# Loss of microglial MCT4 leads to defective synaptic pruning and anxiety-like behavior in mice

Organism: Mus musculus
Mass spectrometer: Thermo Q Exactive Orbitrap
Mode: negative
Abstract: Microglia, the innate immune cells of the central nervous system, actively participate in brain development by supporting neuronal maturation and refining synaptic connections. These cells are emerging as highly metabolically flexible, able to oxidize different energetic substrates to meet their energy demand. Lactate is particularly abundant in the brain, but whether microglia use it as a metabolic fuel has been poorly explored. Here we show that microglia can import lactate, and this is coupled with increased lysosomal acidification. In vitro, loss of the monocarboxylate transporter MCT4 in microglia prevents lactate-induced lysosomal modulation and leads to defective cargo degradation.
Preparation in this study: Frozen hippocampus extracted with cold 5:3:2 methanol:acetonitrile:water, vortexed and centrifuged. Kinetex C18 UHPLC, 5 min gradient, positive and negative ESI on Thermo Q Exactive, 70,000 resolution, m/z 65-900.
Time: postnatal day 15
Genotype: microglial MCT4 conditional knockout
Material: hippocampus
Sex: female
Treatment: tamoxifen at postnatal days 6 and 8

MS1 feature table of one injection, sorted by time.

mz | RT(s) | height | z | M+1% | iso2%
746.262 | 40 | 2.1e4 | - | - | -
171.076 | 40 | 1.9e4 | - | - | -
73.039 | 40 | 9.4e3 | - | - | -
137.034 | 40 | 9.0e4 | - | - | -
228.038 | 40 | 8.7e4 | - | - | -
165.033 | 40 | 8.1e4 | - | - | -
165.039 | 40 | 6.1e4 | - | - | -
298.113 | 40 | 4.8e4 | - | - | -
115.058 | 40 | 4.6e4 | - | - | -
609.137 | 40 | 4.1e4 | - | - | -
359.108 | 40 | 4.0e4 | - | - | -
212.064 | 40 | 4.0e4 | - | - | -
418.038 | 40 | 3.6e4 | - | - | -
370.146 | 40 | 3.6e4 | - | - | -
402.150 | 40 | 3.0e4 | - | - | -
424.092 | 40 | 2.9e4 | - | - | -
527.164 | 40 | 2.6e4 | - | - | -
355.001 | 40 | 2.3e4 | - | - | -
430.147 | 40 | 2.2e4 | - | - | -
288.051 | 40 | 2.1e4 | - | - | -
131.034 | 40 | 2.0e4 | - | - | -
253.092 | 40 | 1.9e4 | - | - | -
472.178 | 40 | 1.8e4 | - | - | -
241.059 | 40 | 1.8e4 | - | - | -
740.207 | 40 | 1.8e4 | - | - | -
195.050 | 40 | 1.4e4 | - | - | -
163.060 | 41 | 8.7e4 | - | - | -
223.081 | 41 | 8.2e4 | - | - | -
198.049 | 41 | 5.3e4 | - | - | -
209.066 | 41 | 3.8e4 | - | - | -
228.030 | 41 | 2.0e4 | - | - | -
164.894 | 41 | 1.8e4 | - | - | -
217.107 | 41 | 1.7e4 | - | - | -
214.014 | 41 | 1.6e4 | - | - | -
83.012 | 41 | 3.2e4 | - | - | -
222.097 | 41 | 3.1e4 | - | - | -
293.024 | 41 | 1.8e4 | - | - | -
336.105 | 41 | 1.3e4 | - | - | -
175.024 | 42 | 6.1e4 | - | - | -
168.076 | 42 | 2.9e4 | - | - | -
153.029 | 42 | 2.4e4 | - | - | -
348.060 | 42 | 1.5e4 | - | - | -
289.067 | 42 | 8.1e4 | - | - | -
136.027 | 42 | 7.4e4 | - | - | -
303.083 | 42 | 7.2e4 | - | - | -
124.986 | 42 | 6.7e4 | - | - | -
365.050 | 42 | 6.5e4 | - | - | -
131.070 | 42 | 5.8e4 | - | - | -
337.089 | 42 | 5.5e4 | - | - | -
268.070 | 42 | 5.5e4 | - | - | -
374.131 | 42 | 4.9e4 | - | - | -
332.038 | 42 | 4.7e4 | - | - | -
187.108 | 42 | 4.7e4 | - | - | -
319.078 | 42 | 4.6e4 | - | - | -
417.078 | 42 | 4.5e4 | - | - | -
298.023 | 42 | 4.3e4 | - | - | -
288.083 | 42 | 4.1e4 | - | - | -
341.039 | 42 | 3.4e4 | - | - | -
334.045 | 42 | 3.4e4 | - | - | -
414.069 | 42 | 2.9e4 | - | - | -
311.136 | 42 | 2.8e4 | - | - | -
279.039 | 42 | 2.8e4 | - | - | -
420.124 | 42 | 2.8e4 | - | - | -
223.045 | 42 | 2.7e4 | - | - | -
408.092 | 42 | 2.7e4 | - | - | -
171.101 | 42 | 2.6e4 | - | - | -
163.039 | 42 | 2.5e4 | - | - | -
346.088 | 42 | 2.2e4 | - | - | -
190.990 | 42 | 2.2e4 | - | - | -
320.005 | 42 | 2.1e4 | - | - | -
303.050 | 42 | 2.0e4 | - | - | -
150.038 | 42 | 1.9e4 | - | - | -
338.074 | 42 | 1.8e4 | - | - | -
165.018 | 42 | 1.7e4 | - | - | -
308.955 | 42 | 1.5e4 | - | - | -
401.057 | 42 | 1.4e4 | - | - | -
110.023 | 42 | 1.1e4 | - | - | -
160.060 | 42 | 9.5e3 | - | - | -
288.996 | 42 | 7.0e4 | - | - | -
177.039 | 42 | 4.3e4 | - | - | -
251.040 | 42 | 4.0e4 | - | - | -
210.982 | 42 | 2.2e4 | - | - | -
215.010 | 42 | 7.1e3 | - | - | -
241.011 | 43 | 1.0e5 | - | - | -
134.046 | 43 | 7.8e4 | - | - | -
208.985 | 43 | 6.5e4 | - | - | -
254.015 | 43 | 6.0e4 | - | - | -
243.966 | 43 | 4.4e4 | - | - | -
130.943 | 43 | 3.9e4 | - | - | -
326.060 | 43 | 3.1e4 | - | - | -
196.894 | 43 | 2.5e4 | - | - | -
163.024 | 43 | 2.4e4 | - | - | -
255.012 | 43 | 2.4e4 | - | - | -
166.995 | 43 | 1.9e4 | - | - | -
96.976 | 43 | 1.9e4 | - | - | -
299.098 | 43 | 1.7e4 | - | - | -
289.055 | 43 | 1.6e4 | - | - | -
244.059 | 43 | 1.5e4 | - | - | -
96.965 | 43 | 1.3e4 | - | - | -
188.020 | 43 | 1.1e4 | - | - | -
445.017 | 43 | 1.1e4 | - | - | -
168.989 | 43 | 9.9e3 | - | - | -
265.056 | 43 | 9.7e3 | - | - | -
222.124 | 43 | 8.8e3 | - | - | -
136.890 | 43 | 7.8e4 | - | - | -
161.099 | 43 | 6.6e4 | - | - | -
194.946 | 43 | 3.4e4 | - | - | -
186.019 | 43 | 3.0e4 | - | - | -
237.988 | 43 | 2.8e4 | - | - | -
135.893 | 43 | 2.6e4 | - | - | -
176.935 | 43 | 1.9e4 | - | - | -
287.008 | 43 | 1.5e4 | - | - | -
132.899 | 43 | 1.5e4 | - | - | -
293.063 | 43 | 8.6e3 | - | - | -
118.931 | 43 | 7.7e3 | - | - | -
199.169 | 43 | 6.9e3 | - | - | -
188.971 | 44 | 9.3e4 | - | - | -
160.976 | 44 | 9.0e4 | - | - | -
174.991 | 44 | 8.1e4 | - | - | -
132.981 | 44 | 7.0e4 | - | - | -
90.970 | 44 | 6.5e4 | - | - | -
146.960 | 44 | 4.7e4 | - | - | -
118.965 | 44 | 4.5e4 | - | - | -
194.905 | 44 | 3.2e4 | - | - | -
172.957 | 44 | 3.1e4 | - | - | -
174.946 | 44 | 2.7e4 | - | - | -
174.955 | 44 | 2.5e4 | - | - | -
177.967 | 44 | 2.1e4 | - | - | -
189.007 | 44 | 1.5e4 | - | - | -
193.962 | 44 | 1.3e4 | - | - | -
194.937 | 44 | 1.3e4 | - | - | -
187.009 | 44 | 1.3e4 | - | - | -
220.959 | 44 | 1.2e4 | - | - | -
132.922 | 44 | 9.6e3 | - | - | -
163.951 | 44 | 7.3e3 | - | - | -
172.993 | 44 | 6.6e3 | - | - | -
168.027 | 44 | 7.9e4 | - | - | -
290.945 | 44 | 7.4e4 | - | - | -
167.043 | 44 | 4.7e4 | - | - | -
163.999 | 44 | 3.7e4 | - | - | -
176.043 | 44 | 3.7e4 | - | - | -
104.986 | 44 | 3.7e4 | - | - | -
108.995 | 44 | 3.5e4 | - | - | -
118.950 | 44 | 3.1e4 | - | - | -
95.979 | 44 | 2.8e4 | - | - | -
76.968 | 44 | 2.5e4 | - | - | -
154.011 | 44 | 2.1e4 | - | - | -
146.996 | 44 | 1.9e4 | - | - | -
136.961 | 44 | 1.9e4 | - | - | -
196.022 | 44 | 1.4e4 | - | - | -
202.048 | 44 | 1.2e4 | - | - | -
134.972 | 45 | 4.5e4 | - | - | -
369.021 | 45 | 2.6e4 | - | - | -
200.954 | 45 | 2.1e4 | - | - | -
240.996 | 45 | 1.9e4 | - | - | -
216.928 | 45 | 1.5e4 | - | - | -
222.014 | 45 | 1.5e4 | - | - | -
197.006 | 45 | 9.4e3 | - | - | -
162.967 | 45 | 9.6e4 | - | - | -
232.965 | 45 | 9.6e4 | - | - | -
204.913 | 45 | 8.8e4 | - | - | -
116.958 | 45 | 8.2e4 | - | - | -
222.902 | 45 | 7.7e4 | - | - | -
164.956 | 45 | 6.8e4 | - | - | -
274.916 | 45 | 6.7e4 | - | - | -
220.944 | 45 | 6.5e4 | - | - | -
204.970 | 45 | 6.5e4 | - | - | -
166.935 | 45 | 6.1e4 | - | - | -
176.983 | 45 | 5.6e4 | - | - | -
160.948 | 45 | 5.4e4 | - | - | -
180.951 | 45 | 4.7e4 | - | - | -
178.972 | 45 | 4.3e4 | - | - | -
207.999 | 45 | 3.2e4 | - | - | -
191.994 | 45 | 3.1e4 | - | - | -
102.955 | 45 | 2.4e4 | - | - | -
180.930 | 45 | 1.9e4 | - | - | -
236.015 | 45 | 1.6e4 | - | - | -
213.049 | 45 | 1.4e4 | - | - | -
236.004 | 45 | 1.4e4 | - | - | -
184.001 | 45 | 1.4e4 | - | - | -
251.989 | 45 | 1.2e4 | - | - | -
116.971 | 45 | 1.2e4 | - | - | -
270.975 | 45 | 1.1e4 | - | - | -
264.913 | 46 | 9.3e4 | - | - | -
182.967 | 46 | 9.1e4 | - | - | -
168.951 | 46 | 7.3e4 | - | - | -
332.901 | 46 | 6.6e4 | - | - | -
316.927 | 46 | 6.2e4 | - | - | -
318.885 | 46 | 5.7e4 | - | - | -
302.911 | 46 | 5.6e4 | - | - | -
290.890 | 46 | 5.5e4 | - | - | -
330.942 | 46 | 4.8e4 | - | - | -
236.939 | 46 | 4.2e4 | - | - | -
318.942 | 46 | 3.9e4 | - | - | -
288.932 | 46 | 3.7e4 | - | - | -
246.981 | 46 | 3.6e4 | - | - | -
304.906 | 46 | 3.6e4 | - | - | -
400.888 | 46 | 3.1e4 | - | - | -
220.965 | 46 | 3.1e4 | - | - | -
300.953 | 46 | 3.0e4 | - | - | -
334.859 | 46 | 2.5e4 | - | - | -
236.917 | 46 | 2.3e4 | - | - | -
384.914 | 46 | 2.1e4 | - | - | -
398.930 | 46 | 2.1e4 | - | - | -
302.969 | 46 | 1.8e4 | - | - | -
284.916 | 46 | 1.3e4 | - | - | -
213.085 | 46 | 9.1e4 | - | - | -
262.955 | 46 | 6.3e4 | - | - | -
250.955 | 46 | 5.8e4 | - | - | -
346.916 | 46 | 5.1e4 | - | - | -
332.958 | 46 | 4.8e4 | - | - | -
180.972 | 46 | 4.7e4 | - | - | -
128.995 | 46 | 4.0e4 | - | - | -
234.981 | 46 | 3.9e4 | - | - | -
334.916 | 46 | 3.6e4 | - | - | -
414.904 | 46 | 3.4e4 | - | - | -
430.878 | 46 | 2.7e4 | - | - | -
416.919 | 46 | 2.6e4 | - | - | -
432.893 | 46 | 2.6e4 | - | - | -
316.984 | 46 | 2.6e4 | - | - | -
331.000 | 46 | 2.5e4 | - | - | -
498.865 | 46 | 2.1e4 | - | - | -
346.937 | 46 | 2.0e4 | - | - | -
482.891 | 46 | 1.7e4 | - | - | -
484.849 | 46 | 1.5e4 | - | - | -
299.006 | 46 | 1.4e4 | - | - | -
240.973 | 46 | 1.1e4 | - | - | -
264.971 | 47 | 1.0e5 | - | - | -
346.974 | 47 | 7.2e4 | - | - | -
348.932 | 47 | 6.9e4 | - | - | -
196.946 | 47 | 5.2e4 | - | - | -
278.929 | 47 | 5.1e4 | - | - | -
248.996 | 47 | 5.0e4 | - | - | -
262.976 | 47 | 4.8e4 | - | - | -
430.935 | 47 | 4.5e4 | - | - | -
263.012 | 47 | 4.2e4 | - | - | -
229.059 | 47 | 3.7e4 | - | - | -
264.934 | 47 | 3.4e4 | - | - | -
358.995 | 47 | 3.3e4 | - | - | -
360.932 | 47 | 3.2e4 | - | - | -
428.919 | 47 | 2.8e4 | - | - | -
344.958 | 47 | 2.8e4 | - | - | -
362.911 | 47 | 2.7e4 | - | - | -
512.881 | 47 | 2.7e4 | - | - | -
444.893 | 47 | 2.7e4 | - | - | -
594.883 | 47 | 2.4e4 | - | - | -
496.907 | 47 | 2.2e4 | - | - | -
428.977 | 47 | 2.2e4 | - | - | -
596.842 | 47 | 2.0e4 | - | - | -
412.945 | 47 | 2.0e4 | - | - | -
442.956 | 47 | 1.9e4 | - | - | -
344.979 | 47 | 1.9e4 | - | - | -
510.922 | 47 | 1.8e4 | - | - | -
580.868 | 47 | 1.8e4 | - | - | -
678.845 | 47 | 1.8e4 | - | - | -
414.961 | 47 | 1.7e4 | - | - | -
442.935 | 47 | 1.6e4 | - | - | -
284.990 | 47 | 1.5e4 | - | - | -
98.034 | 47 | 8.6e3 | - | - | -
196.982 | 47 | 9.7e4 | - | - | -
278.986 | 47 | 8.6e4 | - | - | -
227.101 | 47 | 6.1e4 | - | - | -
360.953 | 47 | 5.7e4 | - | - | -
444.951 | 47 | 4.8e4 | - | - | -
373.010 | 47 | 4.6e4 | - | - | -
360.989 | 47 | 4.4e4 | - | - | -
470.987 | 47 | 4.3e4 | - | - | -
458.930 | 47 | 3.8e4 | - | - | -
456.972 | 47 | 3.2e4 | - | - | -
458.966 | 47 | 3.1e4 | - | - | -
376.907 | 47 | 2.5e4 | - | - | -
608.900 | 47 | 2.4e4 | - | - | -
542.928 | 47 | 2.1e4 | - | - | -
444.914 | 47 | 1.9e4 | - | - | -
540.933 | 47 | 1.8e4 | - | - | -
540.912 | 47 | 1.7e4 | - | - | -
171.027 | 47 | 1.6e4 | - | - | -
544.887 | 47 | 1.5e4 | - | - | -
364.945 | 47 | 1.4e4 | - | - | -
442.992 | 47 | 1.3e4 | - | - | -
528.912 | 47 | 1.3e4 | - | - | -
538.974 | 47 | 1.2e4 | - | - | -
212.090 | 47 | 1.1e4 | - | - | -
278.950 | 47 | 8.8e4 | - | - | -
376.963 | 47 | 8.4e4 | - | - | -
554.948 | 47 | 4.2e4 | - | - | -
387.026 | 47 | 3.9e4 | - | - | -
243.075 | 47 | 3.6e4 | - | - | -
556.907 | 47 | 3.3e4 | - | - | -
485.003 | 47 | 2.9e4 | - | - | -
542.870 | 47 | 2.9e4 | - | - | -
610.857 | 47 | 2.7e4 | - | - | -
460.888 | 47 | 2.1e4 | - | - | -
706.875 | 47 | 1.9e4 | - | - | -
458.909 | 47 | 1.7e4 | - | - | -
127.995 | 47 | 1.6e4 | - | - | -
82.002 | 47 | 1.3e4 | - | - | -
113.979 | 47 | 1.1e4 | - | - | -
628.830 | 47 | 9.5e3 | - | - | -
294.924 | 48 | 9.0e4 | - | - | -
376.927 | 48 | 8.7e4 | - | - | -
500.977 | 48 | 8.1e4 | - | - | -
600.912 | 48 | 8.0e4 | - | - | -
280.944 | 48 | 8.0e4 | - | - | -
570.923 | 48 | 7.9e4 | - | - | -
392.901 | 48 | 7.8e4 | - | - | -
584.938 | 48 | 7.5e4 | - | - | -
472.945 | 48 | 7.3e4 | - | - | -
614.928 | 48 | 6.0e4 | - | - | -
460.925 | 48 | 5.6e4 | - | - | -
474.904 | 48 | 5.5e4 | - | - | -
598.954 | 48 | 5.1e4 | - | - | -
446.909 | 48 | 4.4e4 | - | - | -
568.964 | 48 | 4.3e4 | - | - | -
572.881 | 48 | 3.9e4 | - | - | -
137.995 | 48 | 3.8e4 | - | - | -
684.873 | 48 | 3.7e4 | - | - | -
682.915 | 48 | 3.5e4 | - | - | -
652.925 | 48 | 3.3e4 | - | - | -
668.900 | 48 | 3.1e4 | - | - | -
626.831 | 48 | 2.8e4 | - | - | -
666.941 | 48 | 2.7e4 | - | - | -
582.980 | 48 | 2.7e4 | - | - | -
624.873 | 48 | 2.5e4 | - | - | -
708.833 | 48 | 2.5e4 | - | - | -
526.896 | 48 | 2.5e4 | - | - | -
696.930 | 48 | 2.3e4 | - | - | -
722.848 | 48 | 2.2e4 | - | - | -
558.903 | 48 | 2.2e4 | - | - | -
572.919 | 48 | 2.1e4 | - | - | -
394.935 | 48 | 1.9e4 | - | - | -
780.892 | 48 | 1.8e4 | - | - | -
638.911 | 48 | 1.6e4 | - | - | -
558.865 | 48 | 1.6e4 | - | - | -
462.922 | 48 | 1.6e4 | - | - | -
776.821 | 48 | 1.4e4 | - | - | -
586.936 | 48 | 1.4e4 | - | - | -
764.918 | 48 | 1.3e4 | - | - | -
556.943 | 48 | 1.3e4 | - | - | -
790.836 | 48 | 1.2e4 | - | - | -
560.862 | 48 | 1.1e4 | - | - | -
113.992 | 48 | 1.0e4 | - | - | -
436.906 | 48 | 1.0e5 | - | - | -
450.922 | 48 | 9.5e4 | - | - | -
532.925 | 48 | 9.4e4 | - | - | -
504.894 | 48 | 8.9e4 | - | - | -
378.922 | 48 | 8.3e4 | - | - | -
422.891 | 48 | 7.2e4 | - | - | -
586.897 | 48 | 6.9e4 | - | - | -
100.998 | 48 | 5.8e4 | - | - | -
616.886 | 48 | 5.3e4 | - | - | -
602.871 | 48 | 5.0e4 | - | - | -
476.898 | 48 | 4.9e4 | - | - | -
490.878 | 48 | 4.4e4 | - | - | -
474.940 | 48 | 4.4e4 | - | - | -
534.883 | 48 | 3.9e4 | - | - | -
698.889 | 48 | 3.6e4 | - | - | -
630.902 | 48 | 3.4e4 | - | - | -
438.904 | 48 | 3.3e4 | - | - | -
520.868 | 48 | 2.9e4 | - | - | -
602.911 | 48 | 2.9e4 | - | - | -
452.920 | 48 | 2.8e4 | - | - | -
534.922 | 48 | 2.8e4 | - | - | -
588.895 | 48 | 2.8e4 | - | - | -
640.847 | 48 | 2.7e4 | - | - | -
506.890 | 48 | 2.6e4 | - | - | -
588.855 | 48 | 2.5e4 | - | - | -
256.966 | 48 | 2.4e4 | - | - | -
548.899 | 48 | 2.4e4 | - | - | -
700.847 | 48 | 2.3e4 | - | - | -
424.889 | 48 | 2.2e4 | - | - | -
326.911 | 48 | 2.2e4 | - | - | -
492.874 | 48 | 2.1e4 | - | - | -
724.805 | 48 | 2.0e4 | - | - | -
604.869 | 48 | 1.9e4 | - | - | -
556.885 | 48 | 1.9e4 | - | - | -
670.859 | 48 | 1.9e4 | - | - | -
574.878 | 48 | 1.9e4 | - | - | -
612.815 | 48 | 1.8e4 | - | - | -
766.876 | 48 | 1.8e4 | - | - | -
654.886 | 48 | 1.8e4 | - | - | -
242.950 | 48 | 1.8e4 | - | - | -
380.919 | 48 | 1.8e4 | - | - | -
638.887 | 48 | 1.7e4 | - | - | -
694.818 | 48 | 1.6e4 | - | - | -
536.882 | 48 | 1.5e4 | - | - | -
474.883 | 48 | 1.5e4 | - | - | -
478.896 | 48 | 1.3e4 | - | - | -
710.790 | 48 | 1.2e4 | - | - | -
448.906 | 48 | 9.1e3 | - | - | -
226.936 | 49 | 5.7e4 | - | - | -
394.896 | 49 | 3.9e4 | - | - | -
462.883 | 49 | 3.4e4 | - | - | -
408.875 | 49 | 3.2e4 | - | - | -
528.854 | 49 | 2.6e4 | - | - | -
212.956 | 49 | 2.5e4 | - | - | -
478.858 | 49 | 1.9e4 | - | - | -
558.844 | 49 | 1.7e4 | - | - | -
476.862 | 49 | 1.7e4 | - | - | -
544.828 | 49 | 1.6e4 | - | - | -
